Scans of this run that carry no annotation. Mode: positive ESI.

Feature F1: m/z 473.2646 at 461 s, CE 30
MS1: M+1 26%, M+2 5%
dominant: 59.061

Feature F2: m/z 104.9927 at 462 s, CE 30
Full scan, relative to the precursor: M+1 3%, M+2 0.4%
dominant: 60.890	65.818	73.705	77.615	95.028

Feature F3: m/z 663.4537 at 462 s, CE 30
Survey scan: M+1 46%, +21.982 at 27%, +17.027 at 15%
dominant: 439.203	495.266 | intermediate: 383.141	551.329 | minor: 57.071

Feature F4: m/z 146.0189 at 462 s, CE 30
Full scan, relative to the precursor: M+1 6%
dominant: 58.079	74.998	85.891	87.045	91.105	104.045	104.997

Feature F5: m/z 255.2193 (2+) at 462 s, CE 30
dominant: 72.081	123.117	255.219	356.280 | intermediate: 81.071	98.097	357.283	478.389 | minor: 154.159

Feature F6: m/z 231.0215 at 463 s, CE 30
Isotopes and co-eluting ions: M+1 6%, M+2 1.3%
dominant: 149.019 | intermediate: 62.982 | minor: 104.993

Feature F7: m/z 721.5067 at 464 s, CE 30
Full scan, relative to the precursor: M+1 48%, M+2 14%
dominant: 59.061

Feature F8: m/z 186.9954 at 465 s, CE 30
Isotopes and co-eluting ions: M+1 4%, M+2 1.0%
dominant: 104.993

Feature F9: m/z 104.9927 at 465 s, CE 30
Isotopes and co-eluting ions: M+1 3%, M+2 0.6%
dominant: 61.085	85.406	86.150	87.816

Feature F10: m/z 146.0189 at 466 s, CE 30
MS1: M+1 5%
dominant: 56.718	60.228	62.120	75.667	76.170	90.145	95.701	107.292	118.279	120.558

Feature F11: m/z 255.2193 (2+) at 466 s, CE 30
dominant: 72.081	123.117	255.219	356.280 | intermediate: 81.071	98.097	357.283	478.389 | minor: 73.085	154.159

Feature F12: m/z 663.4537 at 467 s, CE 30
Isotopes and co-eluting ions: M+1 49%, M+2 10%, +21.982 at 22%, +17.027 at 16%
dominant: 439.203	495.266 | intermediate: 383.141	551.329 | minor: 57.071

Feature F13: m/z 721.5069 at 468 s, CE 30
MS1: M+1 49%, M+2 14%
dominant: 59.061

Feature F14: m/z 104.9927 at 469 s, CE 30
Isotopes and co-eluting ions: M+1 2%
dominant: 56.841	57.598	60.082	61.085	86.619	88.162	93.567	95.680

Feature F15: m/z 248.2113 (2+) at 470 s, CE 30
dominant: 58.066	72.081	81.071	123.117	248.212	342.264	356.280 | intermediate: 84.081	98.097	124.087	140.143	343.267	357.283 | minor: 57.071	67.055	95.086	104.993	124.120	125.090	135.003	136.006	154.159	464.374	478.389

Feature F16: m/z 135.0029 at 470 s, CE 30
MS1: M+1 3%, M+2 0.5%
dominant: 82.357	135.003 | intermediate: 53.662	56.126	66.853	73.090	78.637	91.409	119.463	119.522	127.904

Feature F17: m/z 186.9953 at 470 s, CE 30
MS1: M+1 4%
dominant: 104.993

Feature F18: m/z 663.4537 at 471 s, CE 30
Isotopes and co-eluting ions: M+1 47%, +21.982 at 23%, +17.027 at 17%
dominant: 439.204	495.266 | intermediate: 383.141	551.329 | minor: 57.071

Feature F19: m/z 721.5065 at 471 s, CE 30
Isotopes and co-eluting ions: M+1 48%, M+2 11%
dominant: 59.061

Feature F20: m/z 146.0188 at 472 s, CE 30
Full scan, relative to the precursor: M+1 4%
dominant: 56.926	58.066	59.907	85.889	91.992	104.071	119.967

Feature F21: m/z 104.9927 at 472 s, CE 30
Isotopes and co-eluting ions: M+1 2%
dominant: 60.082	61.085	67.951

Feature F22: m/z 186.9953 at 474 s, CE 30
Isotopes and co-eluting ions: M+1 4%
dominant: 104.993

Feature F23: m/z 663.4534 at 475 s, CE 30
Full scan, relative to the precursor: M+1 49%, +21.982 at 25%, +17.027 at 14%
dominant: 439.204	495.266 | intermediate: 383.141	551.329 | minor: 57.071

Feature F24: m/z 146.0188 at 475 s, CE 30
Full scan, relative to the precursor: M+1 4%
dominant: 52.756	57.099	57.171	58.066	60.650	61.117	62.619	73.699	104.071

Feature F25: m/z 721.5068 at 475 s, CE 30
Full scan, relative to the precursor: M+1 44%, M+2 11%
dominant: 59.061

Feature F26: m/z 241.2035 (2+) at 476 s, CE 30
dominant: 58.066	123.117	241.204	342.264 | intermediate: 81.071	84.081	140.143	343.267 | minor: 95.086	464.374

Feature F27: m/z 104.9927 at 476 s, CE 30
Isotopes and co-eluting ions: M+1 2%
dominant: 60.082	61.055	61.085	64.950	85.888	99.025

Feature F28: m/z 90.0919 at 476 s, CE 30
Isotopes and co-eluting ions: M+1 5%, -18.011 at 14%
dominant: 72.081	90.092 | intermediate: 70.066 | minor: 57.058

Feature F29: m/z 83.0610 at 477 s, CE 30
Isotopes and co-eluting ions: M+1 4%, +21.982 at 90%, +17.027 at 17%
dominant: 83.061 | minor: 56.050	58.941

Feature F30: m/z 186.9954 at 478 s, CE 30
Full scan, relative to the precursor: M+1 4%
dominant: 104.993

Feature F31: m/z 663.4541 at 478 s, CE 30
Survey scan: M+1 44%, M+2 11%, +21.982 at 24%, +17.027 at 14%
dominant: 439.203	495.266 | intermediate: 383.141	551.329 | minor: 57.071

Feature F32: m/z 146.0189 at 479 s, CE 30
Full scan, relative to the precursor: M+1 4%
dominant: 58.162	64.058	83.773	87.319	100.564	104.374	106.064	124.549

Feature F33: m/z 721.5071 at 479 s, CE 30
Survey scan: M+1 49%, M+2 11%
dominant: 59.061

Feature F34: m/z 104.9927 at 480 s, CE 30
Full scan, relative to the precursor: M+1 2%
dominant: 60.081	61.085	84.871	101.860

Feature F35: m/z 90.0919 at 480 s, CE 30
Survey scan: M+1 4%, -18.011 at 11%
dominant: 72.081	90.092 | intermediate: 70.066 | minor: 57.058

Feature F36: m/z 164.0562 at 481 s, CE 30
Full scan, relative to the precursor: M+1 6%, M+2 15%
dominant: 164.056 | minor: 58.066	72.081	98.097	104.053

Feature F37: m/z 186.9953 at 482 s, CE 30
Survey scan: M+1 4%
dominant: 104.993

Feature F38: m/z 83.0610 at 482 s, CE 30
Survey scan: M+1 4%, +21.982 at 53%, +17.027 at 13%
dominant: 83.061 | intermediate: 56.050

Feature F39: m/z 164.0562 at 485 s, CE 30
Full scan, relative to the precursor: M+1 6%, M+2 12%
dominant: 120.081 | minor: 131.049

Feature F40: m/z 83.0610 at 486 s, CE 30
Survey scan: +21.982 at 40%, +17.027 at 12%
dominant: 83.061 | intermediate: 56.050

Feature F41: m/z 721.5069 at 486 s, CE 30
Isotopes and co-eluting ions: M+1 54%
dominant: 59.061

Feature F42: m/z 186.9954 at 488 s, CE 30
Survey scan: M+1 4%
dominant: 104.993

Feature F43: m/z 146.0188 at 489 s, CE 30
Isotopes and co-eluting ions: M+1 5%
dominant: 82.881	107.812	136.839

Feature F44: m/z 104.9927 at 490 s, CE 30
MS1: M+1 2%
dominant: 50.979	60.081	61.085	70.955

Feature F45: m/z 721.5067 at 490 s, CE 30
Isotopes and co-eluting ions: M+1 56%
dominant: 59.061

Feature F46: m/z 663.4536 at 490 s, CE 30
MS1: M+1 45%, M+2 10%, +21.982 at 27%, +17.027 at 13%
dominant: 439.204	495.266 | intermediate: 383.141	551.329 | minor: 57.071

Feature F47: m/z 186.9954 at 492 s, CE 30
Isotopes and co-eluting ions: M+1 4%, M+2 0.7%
dominant: 104.993

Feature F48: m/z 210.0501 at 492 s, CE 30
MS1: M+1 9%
dominant: 210.050 | minor: 117.988	151.123	168.077	193.133

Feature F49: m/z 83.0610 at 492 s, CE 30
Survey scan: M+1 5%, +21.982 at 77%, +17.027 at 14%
dominant: 83.061 | minor: 55.055	56.050

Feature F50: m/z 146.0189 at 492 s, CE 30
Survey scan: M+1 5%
dominant: 80.099	80.889	98.021	121.893

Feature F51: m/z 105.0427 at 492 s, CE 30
dominant: 60.081	61.085	67.943	78.041

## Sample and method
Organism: Mus musculus
MS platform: Thermo Q Exactive HF-X Orbitrap
Study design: Liver-specific Pptc7 knockout (AAV8-Cre in Pptc7-flox mice) was compared with control vector mice under fed or 18 h fasting conditions. The study profiles liver metabolites to explore metabolic changes from Pptc7 loss. All knockout samples are fasted and all wild-type samples are fed.
Treatment: fasting 18 h
Method: HILIC positive mode
Material: Liver
Extract: acetonitrile/methanol/water 4/4/2
Genotype: hepatic Pptc7 knockout
Title: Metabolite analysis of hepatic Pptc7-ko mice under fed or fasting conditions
